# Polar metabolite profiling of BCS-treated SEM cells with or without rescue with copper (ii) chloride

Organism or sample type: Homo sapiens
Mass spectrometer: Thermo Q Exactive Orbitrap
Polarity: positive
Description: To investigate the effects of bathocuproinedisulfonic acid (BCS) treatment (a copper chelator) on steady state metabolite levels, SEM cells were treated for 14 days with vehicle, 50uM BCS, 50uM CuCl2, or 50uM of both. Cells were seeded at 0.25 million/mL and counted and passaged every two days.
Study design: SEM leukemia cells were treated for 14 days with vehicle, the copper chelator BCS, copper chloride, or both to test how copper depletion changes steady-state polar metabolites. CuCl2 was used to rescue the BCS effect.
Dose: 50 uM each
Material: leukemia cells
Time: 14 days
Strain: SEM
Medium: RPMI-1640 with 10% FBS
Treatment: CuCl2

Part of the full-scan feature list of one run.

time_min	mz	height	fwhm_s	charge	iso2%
12.33	230.990	1.1e5	23	-	-
12.33	216.019	9.0e4	21	-	-
12.33	245.026	6.9e4	8	-	-
12.38	389.031	4.4e5	14	1	-
12.38	384.076	4.0e5	12	1	-
12.38	341.002	1.5e5	21	-	-
12.38	362.984	7.1e4	21	-	-
12.41	322.992	2.1e5	21	-	-
12.41	606.083	1.8e5	12	-	-
12.41	706.077	1.2e5	47	-	-
12.41	210.100	1.0e5	33	-	-
12.41	286.248	7.8e4	64	-	-
12.41	365.205	6.4e4	220	-	-
12.43	320.000	1.2e5	18	-	-
12.43	706.364	8.7e4	24	-	-
12.46	235.092	1.4e5	18	-	-
12.46	259.939	1.0e5	18	-	-
12.46	618.194	9.5e4	44	-	-
12.46	284.991	8.2e4	15	-	-
12.46	296.984	7.4e4	14	-	-
12.46	364.202	6.1e4	8	-	-
12.48	243.965	6.4e5	18	1	-
12.48	505.959	5.2e5	17	-	-
12.48	505.973	1.3e5	18	-	-
12.48	464.939	1.2e5	15	-	-
12.48	706.221	1.1e5	23	-	-
12.48	322.033	8.9e4	14	-	-
12.48	304.023	7.1e4	15	-	-
12.48	543.959	7.0e4	11	-	-
12.48	521.936	7.0e4	9	-	-
12.48	522.987	6.3e4	11	-	-
12.51	527.940	1.3e5	18	-	-
12.51	263.016	1.1e5	11	-	-
12.51	258.061	1.0e5	11	-	-
12.51	241.034	9.5e4	12	-	-
12.53	110.071	1.6e5	132	-	-
12.53	536.914	7.5e4	21	-	-
12.56	507.961	8.7e4	17	-	-
12.58	112.050	8.8e4	49	-	-
12.61	263.087	1.1e5	11	-	-
12.63	328.074	4.8e5	11	-	-
12.63	306.092	3.4e5	12	-	-
12.63	617.818	1.2e5	35	-	-
12.63	344.048	1.2e5	11	-	-
12.68	189.160	4.8e5	17	1	-
12.71	157.080	1.8e5	126	-	-
12.71	101.071	8.8e4	408	-	-
12.78	424.101	2.0e5	11	-	-
12.81	115.087	2.0e5	20	-	-
12.81	298.186	6.1e4	21	-	-
12.84	547.080	2.6e5	15	1	-
12.86	116.071	8.1e5	21	1	-
12.86	157.170	3.0e5	99	-	-
12.86	369.248	2.8e5	18	1	-
12.91	272.022	7.8e4	20	-	-
12.94	254.996	5.2e5	20	1	-
12.94	300.053	1.1e5	18	-	-
12.94	708.505	9.8e4	53	-	-
12.96	621.564	1.3e5	26	-	-
13.01	400.070	1.3e5	15	-	-
13.01	308.090	6.2e4	12	-	-
13.04	405.026	1.9e5	14	-	-
13.04	618.069	1.2e5	73	-	-
13.04	377.031	6.7e4	11	-	-
13.09	617.943	1.5e5	24	-	-
13.09	585.958	9.3e4	21	-	-
13.09	828.252	9.2e4	32	-	-
13.09	567.945	6.3e4	15	-	-
13.09	583.924	6.1e4	14	-	-
13.11	563.975	5.7e5	17	1	15
13.11	545.981	1.6e5	15	-	-
13.11	562.990	8.4e4	18	-	-
13.11	576.918	7.6e4	21	-	-
13.14	561.941	1.0e5	20	-	-
13.14	586.992	7.5e4	17	-	-
13.17	545.966	1.9e5	15	1	-
13.17	598.066	1.6e5	11	-	-
13.17	405.008	1.5e5	12	-	-
13.17	710.502	8.4e4	41	-	-
13.19	603.023	8.5e4	11	-	-
13.22	144.102	5.4e5	21	1	-
13.22	152.057	1.8e5	61	-	-
13.22	621.314	1.1e5	26	-	-
13.22	712.215	9.1e4	52	-	-
13.24	706.078	8.7e4	17	-	-
13.24	621.690	8.0e4	18	-	-
13.24	709.642	7.8e4	12	-	-
13.27	243.158	8.7e4	17	-	-
13.27	620.068	6.3e4	24	-	-
13.29	828.419	7.7e4	38	-	-
13.34	279.010	5.0e5	11	1	-
13.34	710.072	2.2e5	43	-	-
13.34	239.018	6.9e4	8	-	-
13.37	257.029	9.9e4	11	-	-
13.37	294.984	6.2e4	8	-	-
13.37	274.056	6.1e4	11	-	-
13.47	164.091	1.5e5	131	-	-
13.47	828.085	9.5e4	55	-	-
13.50	164.085	3.5e5	125	-	-
13.50	709.786	2.0e5	26	-	-
